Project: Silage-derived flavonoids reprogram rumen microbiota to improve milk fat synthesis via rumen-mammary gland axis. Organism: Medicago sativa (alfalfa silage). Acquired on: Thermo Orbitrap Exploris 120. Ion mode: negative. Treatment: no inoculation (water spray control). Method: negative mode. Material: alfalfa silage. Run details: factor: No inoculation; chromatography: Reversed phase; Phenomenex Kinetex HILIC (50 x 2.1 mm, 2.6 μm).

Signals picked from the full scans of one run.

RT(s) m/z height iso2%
178 554.2137 1.4e6 -
178 454.2064 1.4e6 -
178 488.0941 1.3e6 -
178 945.1901 9.6e5 -
178 291.1434 9.5e5 -
178 387.1067 7.3e6 -
178 565.1552 6.0e6 -
178 264.1261 4.5e6 -
178 359.1479 3.3e6 -
178 516.2218 3.2e6 -
178 269.0440 2.1e6 -
178 379.0649 2.1e6 -
178 512.1648 2.1e6 -
178 595.1658 2.1e6 -
178 242.1024 1.9e6 -
178 628.2361 1.7e6 -
178 237.0891 1.4e6 -
178 973.6869 1.3e6 -
178 248.0914 1.1e6 -
178 192.1019 1.1e6 -
178 373.0908 1.0e6 -
178 467.0602 9.9e5 -
178 347.1230 9.6e5 -
178 389.0061 9.5e5 -
178 215.0814 9.4e5 -
179 596.1898 6.2e6 -
179 209.0808 1.1e6 -
179 201.1025 2.1e6 -
179 305.0767 1.7e6 -
179 205.1222 1.3e6 -
179 663.2190 1.2e6 -
179 443.1070 1.1e6 -
179 239.0546 1.1e6 -
179 315.0984 9.5e5 -
180 484.2531 8.0e6 -
180 537.2429 7.6e6 -
180 299.1597 5.8e6 -
180 261.0868 5.1e6 -
180 569.2002 3.0e6 -
180 318.1364 2.4e6 -
180 527.2836 2.1e6 -
180 288.1802 2.0e6 -
180 548.2260 1.9e6 -
180 174.0550 1.6e6 -
180 361.1269 1.3e6 -
180 637.1745 1.3e6 -
180 495.3151 1.1e6 -
180 445.2422 1.1e6 -
180 475.1331 9.7e5 -
180 310.1491 9.4e5 -
180 361.0546 4.5e6 -
180 253.0704 4.2e6 -
180 329.0896 3.5e6 -
180 178.9976 2.9e6 -
180 697.1957 2.5e6 -
180 283.1302 2.4e6 -
180 305.1592 1.8e6 -
180 535.1804 1.5e6 -
180 277.0816 1.5e6 -
180 219.0917 1.5e6 -
180 313.0317 1.3e6 -
180 225.0391 1.3e6 -
180 721.1853 1.2e6 -
180 484.1954 1.1e6 -
180 179.1067 9.9e5 -
180 452.2272 9.7e5 -
180 819.2316 5.9e6 13
180 357.0959 4.9e6 -
180 364.1972 4.7e6 -
180 285.1337 3.1e6 -
180 417.0807 2.4e6 -
180 437.0496 2.0e6 -
180 494.1544 1.7e6 -
180 346.1853 1.6e6 -
180 302.1592 1.4e6 -
180 409.1126 1.1e6 -
180 543.1599 1.0e6 -
180 244.0816 1.0e6 -
180 657.2367 9.7e5 -
181 199.0966 4.9e6 -
181 445.1122 3.9e6 -
181 153.0250 3.8e6 -
181 436.0809 2.6e6 -
181 283.1174 2.0e6 -
181 99.0082 1.6e6 -
181 495.1149 1.6e6 -
181 379.1605 1.5e6 -
181 134.0368 1.5e6 -
181 377.1806 1.4e6 -
181 401.1075 1.3e6 -
181 362.1258 1.2e6 -
181 475.1710 9.4e5 -
181 377.2162 6.0e6 -
181 563.2687 2.7e6 -
181 311.0572 2.5e6 -
181 303.0979 2.3e6 -
181 793.3363 2.0e6 -
181 215.1277 2.0e6 -
181 178.0263 2.0e6 -
181 321.1178 1.9e6 -
